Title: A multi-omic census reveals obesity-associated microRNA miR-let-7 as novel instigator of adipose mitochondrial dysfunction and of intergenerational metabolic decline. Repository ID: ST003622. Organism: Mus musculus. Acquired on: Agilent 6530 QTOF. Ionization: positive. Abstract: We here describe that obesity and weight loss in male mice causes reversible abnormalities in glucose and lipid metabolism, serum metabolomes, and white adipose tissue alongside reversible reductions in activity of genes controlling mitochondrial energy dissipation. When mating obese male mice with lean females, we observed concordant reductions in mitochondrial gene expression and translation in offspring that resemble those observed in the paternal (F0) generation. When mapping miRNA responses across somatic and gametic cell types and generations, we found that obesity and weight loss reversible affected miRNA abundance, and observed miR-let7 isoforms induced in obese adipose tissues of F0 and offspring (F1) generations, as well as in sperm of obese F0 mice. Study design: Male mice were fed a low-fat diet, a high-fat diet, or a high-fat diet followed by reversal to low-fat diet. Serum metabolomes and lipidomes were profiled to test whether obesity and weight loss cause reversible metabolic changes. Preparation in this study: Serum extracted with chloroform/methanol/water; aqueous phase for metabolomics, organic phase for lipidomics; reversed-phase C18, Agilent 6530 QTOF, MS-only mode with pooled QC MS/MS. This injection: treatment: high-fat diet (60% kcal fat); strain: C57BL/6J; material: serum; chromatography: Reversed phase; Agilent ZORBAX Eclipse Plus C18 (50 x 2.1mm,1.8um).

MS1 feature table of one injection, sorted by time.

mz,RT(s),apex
270.245,446,1.0e3
64.082,446,8.6e2
898.610,446,1.2e3
182.190,446,1.0e3
544.339,446,3.0e3
422.326,446,1.6e3
663.453,446,1.0e3
497.349,446,6.8e2
261.132,447,1.1e3
263.076,447,7.6e2
128.150,447,8.4e2
854.583,448,4.0e3
294.178,448,8.0e2
261.135,448,8.3e2
458.276,448,1.3e3
352.338,448,9.8e2
186.981,448,7.1e2
195.123,448,6.8e2
815.511,449,2.7e3
399.268,449,1.0e3
135.001,449,7.8e2
147.078,449,7.2e2
831.486,449,1.3e3
895.499,449,7.0e2
771.487,450,3.5e3
787.460,450,1.6e3
634.447,450,1.1e3
276.168,450,1.1e3
483.245,450,1.0e3
362.923,450,7.4e2
426.307,450,6.8e2
415.302,450,9.1e2
104.190,450,7.0e2
360.340,450,6.9e2
216.923,450,6.8e2
743.436,451,1.5e3
443.302,451,1.7e3
342.373,451,1.5e3
501.168,451,1.1e3
727.459,451,3.5e3
341.286,451,1.1e3
379.263,451,9.1e2
121.140,452,1.6e3
158.155,452,8.9e2
407.206,452,6.7e2
699.404,452,1.5e3
271.153,452,7.5e2
263.074,452,7.2e2
683.434,452,2.6e3
639.407,452,2.3e3
501.162,452,7.9e2
229.272,452,7.3e2
472.324,453,1.0e3
655.380,453,9.9e2
124.087,453,9.4e2
459.271,453,7.7e2
341.352,453,7.5e2
341.283,453,1.1e3
480.241,453,9.4e2
1036.647,453,7.4e2
405.296,453,6.8e2
121.138,454,1.4e3
611.354,454,9.9e2
273.170,454,8.2e2
429.307,454,7.1e2
915.414,454,1.8e3
428.302,454,1.4e3
895.486,454,1.3e3
595.382,454,2.1e3
663.449,454,1.0e3
901.432,454,9.4e2
103.134,454,8.3e2
508.333,454,8.3e2
385.290,454,7.5e2
567.330,454,7.2e2
496.347,455,1.3e3
485.189,455,1.1e3
551.355,455,2.8e3
271.160,455,7.5e2
455.307,455,1.3e3
479.279,455,7.9e2
186.980,455,6.9e2
370.294,456,2.9e3
435.246,456,1.1e3
503.372,456,1.1e3
352.340,456,1.0e3
685.440,456,7.8e2
458.347,456,4.3e3
502.374,456,4.2e3
414.322,456,3.7e3
463.303,456,3.5e3
507.331,456,2.9e3
383.200,456,9.6e2
371.290,456,8.8e2
403.239,456,7.1e2
375.251,456,3.5e3
663.456,456,8.7e2
167.033,456,7.9e2
229.269,456,7.7e2
294.183,456,7.4e2
